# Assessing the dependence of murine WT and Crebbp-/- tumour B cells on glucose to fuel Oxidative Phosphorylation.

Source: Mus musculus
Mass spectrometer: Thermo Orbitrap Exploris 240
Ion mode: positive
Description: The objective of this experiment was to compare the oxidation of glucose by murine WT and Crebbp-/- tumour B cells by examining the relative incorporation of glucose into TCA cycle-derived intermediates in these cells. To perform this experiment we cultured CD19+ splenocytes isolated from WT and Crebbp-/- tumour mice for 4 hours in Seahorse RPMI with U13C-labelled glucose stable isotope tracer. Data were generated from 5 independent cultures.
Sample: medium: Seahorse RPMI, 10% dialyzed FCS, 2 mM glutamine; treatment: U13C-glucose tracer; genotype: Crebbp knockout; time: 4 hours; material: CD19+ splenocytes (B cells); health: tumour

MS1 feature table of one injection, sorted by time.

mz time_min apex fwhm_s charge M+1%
587.139 7.39 4.0e5 14 - -
438.061 7.39 1.4e5 4 - -
400.029 7.39 9.2e4 13 - -
250.150 7.39 8.4e4 9 - -
127.020 7.39 8.2e4 11 - -
795.060 7.39 8.1e4 11 - -
401.214 7.39 6.5e4 14 - -
314.032 7.39 5.9e4 8 - -
212.089 7.41 6.4e5 32 - -
691.099 7.41 1.3e5 9 - -
753.607 7.41 8.7e4 9 - -
210.043 7.41 8.2e4 12 - -
377.055 7.41 6.5e4 7 - -
816.114 7.41 5.5e4 8 - -
161.107 7.42 9.4e5 19 - -
118.086 7.42 7.3e5 7 - -
773.078 7.42 7.0e5 11 1 19
632.124 7.42 3.1e5 7 - -
712.154 7.42 2.9e5 11 1 26
114.055 7.42 2.5e5 9 - -
585.555 7.42 1.5e5 6 - -
514.276 7.42 1.5e5 9 - -
378.047 7.42 1.3e5 7 - -
325.143 7.42 1.1e5 6 - -
391.284 7.42 1.0e5 41 - -
108.011 7.42 9.4e4 7 - -
718.198 7.42 8.5e4 9 - -
270.010 7.42 8.5e4 11 - -
779.121 7.42 8.4e4 8 - -
582.547 7.42 7.5e4 6 - -
765.108 7.42 6.9e4 6 - -
898.092 7.42 6.8e4 8 - -
711.568 7.42 6.1e4 6 - -
854.196 7.42 5.6e4 6 - -
710.570 7.42 5.6e4 6 - -
637.071 7.42 5.1e4 5 - -
626.081 7.44 9.3e5 7 1 16
507.110 7.44 4.2e5 8 1 21
876.111 7.44 1.7e5 6 1 34
882.154 7.44 1.1e5 7 - -
837.169 7.44 1.1e5 9 - -
702.600 7.44 8.8e4 7 - -
634.121 7.44 7.2e4 4 - -
843.212 7.44 6.4e4 8 - -
808.145 7.44 6.0e4 6 - -
315.123 7.44 5.9e4 80 - -
286.238 7.44 5.5e4 11 - -
199.133 7.44 5.4e4 49 - -
281.150 7.44 5.2e4 41 - -
520.089 7.44 5.1e4 6 - -
376.051 7.45 8.3e5 9 - -
122.097 7.45 3.8e5 205 - -
215.094 7.45 3.6e5 54 - -
648.063 7.45 3.4e5 8 1 19
143.049 7.45 3.2e5 9 - -
518.093 7.45 2.9e5 7 - -
751.096 7.45 2.8e5 7 - -
757.139 7.45 1.7e5 7 - -
126.025 7.45 1.4e5 6 - -
257.080 7.45 1.3e5 11 - -
588.142 7.45 8.6e4 14 - -
643.108 7.45 7.3e4 5 - -
697.102 7.45 6.2e4 4 - -
645.055 7.45 5.9e4 5 - -
199.169 7.45 5.5e4 66 - -
523.048 7.47 6.0e5 12 1 11
395.025 7.47 1.2e5 8 - -
593.183 7.47 1.0e5 12 - -
589.135 7.47 9.3e4 10 - -
362.084 7.47 7.1e4 10 - -
699.579 7.47 6.5e4 6 - -
167.048 7.47 6.3e4 11 - -
132.045 7.47 6.0e4 7 - -
182.084 7.47 5.8e4 7 - -
104.107 7.47 5.3e4 11 - -
212.106 7.48 1.8e5 16 - -
132.086 7.48 1.2e5 12 - -
718.139 7.48 1.2e5 6 - -
212.118 7.48 8.3e4 11 - -
204.995 7.48 7.6e4 19 - -
404.077 7.48 6.8e4 10 - -
648.564 7.48 5.9e4 6 2 107
218.080 7.50 2.2e5 8 - -
468.109 7.50 2.0e5 6 - -
337.110 7.50 1.8e5 17 - -
132.070 7.50 1.5e5 11 - -
593.124 7.50 1.2e5 6 - -
465.099 7.50 1.1e5 6 - -
529.092 7.50 8.4e4 10 - -
261.160 7.50 8.1e4 93 - -
146.980 7.50 8.1e4 26 - -
590.114 7.50 8.1e4 6 - -
715.129 7.50 6.4e4 4 - -
226.994 7.50 6.1e4 11 - -
103.087 7.51 5.9e5 5 - -
261.120 7.51 4.6e5 10 - -
859.151 7.51 3.1e5 13 - -
98.071 7.51 2.9e5 4 - -
734.136 7.51 2.8e5 13 1 24
144.982 7.51 2.1e5 32 - -
413.999 7.51 1.5e5 13 - -
101.071 7.51 1.4e5 11 - -
126.103 7.51 1.4e5 11 - -
198.124 7.51 1.1e5 41 - -
861.147 7.51 9.1e4 14 - -
132.087 7.51 7.6e4 6 - -
554.182 7.51 7.2e4 7 - -
429.198 7.51 6.8e4 10 - -
336.087 7.51 6.7e4 8 - -
398.021 7.51 6.5e4 15 - -
804.212 7.51 6.4e4 4 - -
295.001 7.51 6.0e4 9 - -
185.092 7.51 5.1e4 8 - -
148.004 7.53 3.9e5 20 - -
230.096 7.53 1.9e5 9 - -
566.084 7.53 1.1e5 7 - -
212.110 7.53 9.6e4 14 - -
628.592 7.53 9.6e4 12 - -
273.019 7.53 8.9e4 16 - -
330.010 7.53 7.6e4 16 - -
246.022 7.53 7.4e4 21 - -
472.266 7.53 6.0e4 6 - -
212.143 7.53 5.8e4 7 - -
343.164 7.55 1.0e6 7 1 13
609.122 7.55 2.1e5 7 - -
420.015 7.55 1.2e5 9 - -
481.098 7.55 1.0e5 6 - -
215.070 7.55 1.0e5 7 - -
500.071 7.55 8.4e4 9 - -
695.195 7.55 8.0e4 10 - -
679.197 7.55 5.4e4 4 - -
370.186 7.55 5.1e4 18 - -
484.107 7.56 7.6e5 7 1 11
133.074 7.56 6.6e5 8 - -
280.092 7.56 1.4e5 7 - -
475.276 7.56 1.0e5 9 - -
673.213 7.56 1.0e5 11 - -
212.111 7.56 8.6e4 6 - -
114.066 7.56 7.8e4 17 - -
258.153 7.56 6.3e4 42 - -
350.053 7.56 5.3e4 9 - -
182.190 7.56 5.2e4 35 - -
406.203 7.58 7.6e4 16 - -
589.650 7.58 6.4e4 7 - -
475.627 7.58 5.6e4 7 - -
225.185 7.58 5.5e4 63 - -
169.986 7.59 2.8e5 13 - -
506.088 7.59 1.3e5 8 - -
524.135 7.59 1.0e5 7 - -
381.146 7.59 8.7e4 10 - -
331.202 7.59 7.3e4 54 - -
506.205 7.59 7.1e4 7 - -
235.076 7.59 5.4e4 5 - -
359.079 7.59 5.2e4 8 - -
570.180 7.61 4.1e5 12 1 18
464.636 7.61 7.9e4 8 - -
405.191 7.61 6.3e4 55 - -
381.074 7.62 1.5e5 11 - -
193.095 7.62 1.4e5 14 - -
216.066 7.62 8.6e4 24 - -
279.159 7.62 7.3e4 45 - -
527.143 7.62 7.0e4 6 - -
420.161 7.62 5.4e4 8 - -
206.139 7.62 5.3e4 56 - -
118.086 7.64 7.5e5 11 - -
170.058 7.64 3.2e5 9 - -
405.200 7.64 3.1e5 14 - -
129.066 7.64 2.8e5 10 - -
359.092 7.64 1.9e5 13 - -
317.171 7.64 5.4e4 7 - -
413.119 7.64 5.3e4 9 - -
427.154 7.64 5.0e4 13 - -
339.621 7.65 2.7e5 16 - -
592.162 7.65 1.0e5 9 - -
616.288 7.65 7.0e4 8 - -
125.071 7.65 6.4e4 11 - -
434.039 7.65 6.1e4 9 - -
511.734 7.65 6.0e4 11 - -
256.059 7.65 6.0e4 7 - -
572.176 7.65 5.7e4 14 - -
184.156 7.65 5.4e4 27 - -
110.071 7.67 2.3e5 32 - -
316.162 7.67 1.1e5 16 - -
212.033 7.67 7.5e4 10 - -
212.089 7.69 5.8e5 20 - -
367.165 7.69 3.1e5 28 - -
157.080 7.69 2.4e5 23 - -
291.069 7.69 1.1e5 9 - -
252.049 7.69 8.8e4 15 - -
275.091 7.69 8.6e4 8 - -
321.115 7.69 8.2e4 7 - -
290.035 7.69 6.9e4 10 - -
149.023 7.69 5.5e4 16 - -
255.232 7.69 5.4e4 39 - -
502.728 7.69 5.1e4 5 - -
161.107 7.70 8.6e5 16 - -
110.027 7.70 4.9e5 7 - -
106.086 7.70 1.3e5 13 - -
406.189 7.70 8.4e4 7 - -
235.076 7.70 5.2e4 11 - -
405.209 7.72 1.4e5 8 - -
855.741 7.72 1.0e5 19 - -
178.059 7.72 9.0e4 12 - -
550.709 7.72 5.6e4 13 - -
166.975 7.72 5.3e4 9 - -
419.316 7.72 5.3e4 17 - -
118.086 7.73 7.6e5 16 - -
445.666 7.73 8.3e4 9 - -
507.673 7.73 8.1e4 9 - -
656.253 7.75 4.6e5 13 1 24
461.139 7.75 2.5e5 13 - -
855.942 7.75 1.4e5 5 - -
147.081 7.76 4.4e5 11 - -
226.050 7.76 2.0e5 9 - -
591.234 7.76 1.3e5 10 - -
505.161 7.76 1.1e5 7 - -
856.142 7.76 1.1e5 11 - -
388.129 7.76 7.7e4 9 - -
130.045 7.76 6.4e4 10 - -
316.055 7.76 6.3e4 5 - -
262.144 7.76 5.5e4 37 - -
198.120 7.76 5.5e4 20 - -
304.103 7.76 5.3e4 10 - -
191.040 7.78 5.2e5 11 - -
402.128 7.78 3.2e5 11 - -
666.132 7.78 7.9e4 8 - -
420.638 7.78 7.0e4 5 - -
564.163 7.78 7.0e4 8 - -
527.143 7.78 6.5e4 7 - -
521.126 7.78 6.5e4 7 - -
185.092 7.78 5.8e4 12 - -
380.146 7.79 7.1e5 10 1 14
152.032 7.79 3.3e5 9 - -
192.138 7.79 2.4e5 94 - -
331.093 7.79 2.2e5 10 - -
225.054 7.79 1.9e5 10 - -
189.123 7.79 1.2e5 9 - -
526.203 7.79 1.1e5 7 - -
172.133 7.79 8.8e4 84 - -
377.138 7.79 7.5e4 8 - -
297.243 7.79 7.3e4 6 - -
529.287 7.79 7.2e4 12 - -
423.647 7.79 6.4e4 7 - -
80.050 7.79 6.1e4 7 - -
286.201 7.79 5.8e4 24 - -
202.107 7.79 5.7e4 45 - -
240.123 7.79 5.2e4 12 - -
542.181 7.81 2.5e5 7 - -
499.144 7.81 1.8e5 6 - -
399.120 7.81 1.1e5 6 - -
226.993 7.81 9.6e4 15 - -
188.092 7.81 9.6e4 18 - -
396.111 7.81 8.9e4 10 - -
337.097 7.81 8.4e4 8 - -
252.049 7.81 7.7e4 14 - -
548.198 7.81 6.8e4 8 - -
685.204 7.81 6.3e4 40 - -
425.363 7.81 5.4e4 18 - -
686.201 7.81 5.3e4 20 - -
210.072 7.83 1.3e5 9 - -
130.055 7.83 8.0e4 4 - -
203.085 7.83 7.6e4 20 - -
475.097 7.83 6.8e4 6 - -
353.075 7.83 6.6e4 7 - -
315.128 7.84 6.8e5 9 1 11
293.146 7.84 6.3e5 8 1 14
185.032 7.84 4.3e5 11 - -
477.162 7.84 3.7e5 7 - -
151.048 7.84 2.8e5 11 - -
337.110 7.84 2.4e5 8 - -
315.115 7.84 1.8e5 8 - -
340.154 7.84 1.2e5 9 - -
131.047 7.84 1.2e5 8 - -
207.014 7.84 7.0e4 7 - -
436.142 7.84 6.7e4 9 - -
328.202 7.84 5.9e4 33 - -
269.247 7.84 5.7e4 34 - -
213.185 7.84 5.3e4 9 - -
147.052 7.86 2.2e5 9 - -
461.184 7.86 1.8e5 6 1 39
152.093 7.86 7.1e4 9 - -
136.087 7.86 6.6e4 27 - -
174.112 7.86 5.1e4 19 - -
225.148 7.86 5.1e4 28 - -
146.092 7.87 2.4e5 6 - -
223.144 7.87 2.1e5 174 - -
147.102 7.87 1.7e5 11 - -
463.146 7.87 1.6e5 6 - -
447.169 7.87 1.2e5 9 - -
132.102 7.87 8.9e4 22 - -
158.081 7.87 8.6e4 34 - -
184.156 7.87 6.5e4 27 - -
369.020 7.87 6.5e4 7 - -
482.405 7.87 6.0e4 20 - -
587.750 7.87 5.4e4 9 - -
323.094 7.89 1.3e5 6 - -
317.077 7.89 1.3e5 6 - -
277.199 7.89 7.9e4 15 - -
416.028 7.89 7.3e4 20 - -
241.180 7.89 6.8e4 53 - -
359.162 7.89 6.6e4 17 - -
155.043 7.90 5.6e5 4 - -
528.165 7.90 9.3e4 6 - -
88.039 7.90 6.9e4 8 - -
103.087 7.90 6.4e4 30 - -
102.091 7.90 5.1e4 26 - -
87.055 7.92 4.5e5 8 - -
344.149 7.92 4.0e5 9 1 15
370.052 7.92 3.1e5 11 1 14
351.080 7.92 1.4e5 11 - -
116.034 7.92 1.3e5 8 - -
856.041 7.92 1.2e5 7 - -
303.061 7.92 1.0e5 6 - -
301.112 7.92 1.0e5 7 - -
449.131 7.92 8.9e4 5 - -
301.100 7.92 8.3e4 6 - -
349.067 7.92 7.5e4 7 - -
134.058 7.92 6.9e4 7 - -
265.118 7.92 5.2e4 32 - -
177.025 7.93 3.5e5 8 - -
352.084 7.93 1.8e5 8 - -
426.048 7.93 1.6e5 10 - -
581.141 7.93 1.1e5 10 - -
196.057 7.93 7.1e4 7 - -
356.097 7.93 6.9e4 10 - -
855.640 7.93 6.9e4 7 - -
448.030 7.93 5.2e4 7 - -
564.175 7.95 9.1e5 9 1 34
375.069 7.95 1.4e5 11 - -
113.090 7.95 1.4e5 72 - -
431.065 7.95 1.1e5 11 - -
642.153 7.95 1.1e5 10 1 50
563.172 7.95 1.0e5 9 - -
366.131 7.95 6.0e4 8 - -
376.073 7.95 5.9e4 9 - -
82.053 7.95 5.1e4 15 - -
637.136 7.96 2.4e5 10 1 22
388.113 7.96 1.3e5 8 - -
150.067 7.96 1.0e5 5 - -
229.199 7.96 6.9e4 21 - -
157.097 7.96 5.9e4 27 - -
223.169 7.96 5.2e4 21 - -
118.086 7.98 6.9e5 5 - -
142.086 7.98 6.0e4 25 - -
87.063 7.98 5.9e4 5 - -
215.158 7.98 5.7e4 15 - -
691.115 7.99 7.2e4 14 - -
172.153 7.99 6.4e4 5 - -
471.078 7.99 5.1e4 14 - -
674.150 8.01 2.6e5 9 1 34
335.070 8.01 1.1e5 7 - -
673.147 8.01 6.2e4 7 - -
664.117 8.03 6.5e5 13 1 29
669.134 8.03 6.1e5 13 1 22
668.131 8.03 7.7e4 9 - -
126.055 8.03 5.9e4 16 - -
326.108 8.03 5.5e4 4 - -
291.069 8.03 5.5e4 13 - -
447.691 8.03 5.3e4 13 - -
301.143 8.04 1.4e5 8 - -
332.562 8.04 1.1e5 11 - -
80.050 8.04 6.5e4 11 - -
275.091 8.04 6.3e4 8 - -
752.249 8.04 6.0e4 10 - -
346.047 8.06 2.1e5 11 - -
352.055 8.06 2.1e5 14 - -
542.165 8.06 1.2e5 11 - -
105.068 8.06 8.8e4 10 - -
346.038 8.06 7.8e4 7 - -
323.145 8.06 6.3e4 6 - -
313.108 8.07 3.8e5 11 - -
486.281 8.07 1.9e5 9 1 37
309.089 8.07 1.3e5 11 - -
228.123 8.07 1.2e5 15 - -
335.090 8.07 1.1e5 15 - -
179.049 8.07 1.0e5 11 - -
128.071 8.07 9.0e4 22 - -
659.140 8.07 8.6e4 4 - -
541.149 8.07 7.5e4 23 - -
524.196 8.07 7.4e4 11 - -
686.099 8.07 7.0e4 17 - -
289.139 8.07 6.4e4 10 - -
655.155 8.07 5.7e4 11 - -
374.037 8.07 5.7e4 7 - -
225.124 8.07 5.6e4 95 - -
587.750 8.07 5.5e4 9 - -
531.137 8.07 5.2e4 11 - -
672.144 8.07 5.2e4 8 - -
615.175 8.09 2.9e5 8 1 32
637.157 8.09 2.1e5 8 - -
822.561 8.09 8.0e4 20 - -
653.122 8.09 6.8e4 7 - -
114.055 8.09 6.0e4 18 - -
541.161 8.10 6.3e5 12 - -
563.143 8.10 9.9e4 15 - -
323.102 8.10 6.1e4 11 - -
730.267 8.10 6.1e4 8 - -
151.070 8.12 5.4e5 4 - -
306.076 8.12 2.1e5 12 - -
329.174 8.12 1.2e5 7 - -
